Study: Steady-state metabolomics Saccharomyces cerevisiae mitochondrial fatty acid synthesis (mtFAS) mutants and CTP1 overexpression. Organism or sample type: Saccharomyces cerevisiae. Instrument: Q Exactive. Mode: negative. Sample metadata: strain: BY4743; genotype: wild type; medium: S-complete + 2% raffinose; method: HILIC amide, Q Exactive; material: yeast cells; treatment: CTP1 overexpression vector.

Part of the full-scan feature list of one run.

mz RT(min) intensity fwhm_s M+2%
101.025 12.56 6.4e7 10 -
96.970 12.56 1.4e8 3 -
341.109 12.56 1.2e8 10 -
161.046 12.57 5.1e7 11 -
113.025 12.57 3.6e7 8 -
377.085 12.57 2.2e7 12 -
222.070 12.57 2.1e7 11 -
179.056 12.57 1.7e8 10 1
89.025 12.57 7.5e7 3 -
119.035 12.57 2.0e7 10 -
96.970 12.57 1.4e8 2 -
323.098 12.58 3.9e7 11 -
96.970 12.58 1.4e8 1 -
71.014 12.58 2.2e7 11 -
78.959 12.59 7.1e7 3 -
601.139 12.60 3.1e7 5 -
78.959 12.63 7.0e7 3 -
184.986 12.63 3.6e7 7 -
78.959 12.65 7.3e7 9 -
96.971 12.66 9.7e7 1 -
470.151 12.66 4.6e7 5 5
275.125 12.66 1.9e7 5 2
96.960 12.68 3.1e7 7 -
259.022 12.79 1.7e8 6 2
426.022 12.79 5.4e7 6 3
78.959 12.79 5.0e7 1 -
111.009 12.81 3.3e7 5 -
191.020 12.82 8.5e7 5 2
78.959 12.82 4.2e7 2 -
763.191 12.83 6.0e7 4 9
96.970 12.84 5.0e7 2 -
402.994 12.84 3.0e7 4 -
585.165 12.84 2.0e7 3 7
601.139 12.86 6.7e8 11 -
602.142 12.88 1.4e8 11 -
566.157 12.89 1.9e7 9 -
503.162 12.89 3.6e9 9 5
563.183 12.89 3.0e8 9 -
1009.337 12.89 2.0e7 8 -
549.167 12.90 1.9e8 9 6
1007.331 12.90 1.4e8 8 -
539.138 12.90 4.6e7 9 -
632.204 12.91 2.3e7 8 -
546.167 12.91 2.1e7 8 -
565.188 12.91 2.0e7 8 -
1008.335 12.92 5.7e7 8 -
503.123 12.92 2.8e7 9 -
611.144 12.93 3.5e7 8 -
425.080 12.94 8.0e7 8 -
96.970 12.98 2.3e7 3 -
221.067 12.98 2.1e7 22 -
338.988 13.00 1.2e8 7 -
287.077 13.01 2.0e7 11 -
191.020 13.04 5.4e7 17 -
96.970 13.05 3.2e7 3 -
78.959 13.05 2.5e7 6 -
221.060 13.05 4.7e7 8 -
78.959 13.06 2.6e7 2 -
341.109 13.06 1.8e7 6 4
111.009 13.07 2.3e7 22 -
78.959 13.07 2.7e7 7 -
128.036 13.08 3.5e7 61 -
96.960 13.10 1.9e7 4 -
96.971 13.18 2.1e7 1 -
78.959 13.20 2.0e7 4 -
664.231 13.93 2.0e7 7 -
469.204 15.39 3.3e7 15 4
173.104 15.44 2.8e8 11 -
131.083 15.44 1.9e8 11 -
156.078 15.44 2.1e7 11 -
145.098 15.52 1.1e9 6 -
191.020 15.87 2.3e7 4 2
